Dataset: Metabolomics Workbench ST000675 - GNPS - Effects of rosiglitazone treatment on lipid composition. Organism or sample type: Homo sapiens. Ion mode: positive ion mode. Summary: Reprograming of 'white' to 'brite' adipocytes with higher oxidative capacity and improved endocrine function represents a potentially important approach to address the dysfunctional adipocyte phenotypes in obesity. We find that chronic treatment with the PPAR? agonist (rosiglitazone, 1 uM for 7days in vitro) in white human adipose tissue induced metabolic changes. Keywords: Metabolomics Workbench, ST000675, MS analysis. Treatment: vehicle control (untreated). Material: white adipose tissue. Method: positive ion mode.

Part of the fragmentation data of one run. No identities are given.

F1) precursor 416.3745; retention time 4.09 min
over 15% at m/z 337.3100 399.2470 399.3226 399.3445 416.3721.
up to 15% at m/z 88.1136 119.0857 129.0581 135.1161 273.2060 321.1204 357.2116 371.3329 381.3140.

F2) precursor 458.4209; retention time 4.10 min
over 15% at m/z 88.1138 413.2956 423.2961 458.4172.
up to 15% at m/z 95.0882 173.1214 323.1939 344.9559 423.3708 441.2688 441.3474.

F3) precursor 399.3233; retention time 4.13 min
over 15% at m/z 199.0748 299.1636 338.9730 399.3233.
up to 15% at m/z 57.0727 59.0637 101.1010 142.0886 173.0978 177.1672 199.0991 256.9609 338.9551 381.3119.

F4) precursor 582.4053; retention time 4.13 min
over 15% at m/z 137.0929 171.1115 347.2364 361.2349 502.3373 565.3876 565.4089.
up to 15% at m/z 157.0988 159.1166 164.1198 207.1255 219.1391 225.1606 505.0995.

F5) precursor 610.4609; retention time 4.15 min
over 15% at m/z 565.4034 610.4624.
up to 15% at m/z 171.1181 183.1161 266.9995 281.0581 283.2048 295.2081 355.0680 361.2532 427.2906 427.3124 537.2062 593.2745.

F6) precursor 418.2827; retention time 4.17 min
over 15% at m/z 418.2859.
up to 15% at m/z 88.1167 251.9185 252.1739 333.0066 401.3513.

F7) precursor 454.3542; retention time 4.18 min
over 15% at m/z 396.3110 413.2665 454.3589.
up to 15% at m/z 177.0938 301.1345 301.1440 419.3772.

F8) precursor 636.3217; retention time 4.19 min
over 15% at m/z 619.2891 619.3148.

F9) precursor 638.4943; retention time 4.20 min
over 15% at m/z 509.1945 526.1778 565.3801 582.2575 620.3309 621.2905 623.4688.

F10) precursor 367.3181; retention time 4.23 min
over 15% at m/z 367.3185.
up to 15% at m/z 88.1128 89.1187 141.0623 151.0946 158.9632 241.1280 263.0180 266.1574 279.0958 280.0873 280.1018 282.0204 349.3418.

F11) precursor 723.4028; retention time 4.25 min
over 15% at m/z 663.3582 723.4024.
up to 15% at m/z 59.0632 449.2558 543.2024 581.2476 599.2422.

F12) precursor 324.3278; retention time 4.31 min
over 15% at m/z 223.1088 279.0947 324.3280.
up to 15% at m/z 84.0837 87.0484 139.0126 149.0242 181.0570 201.0443 223.1281 241.1510 264.1763 282.1911 307.2526.
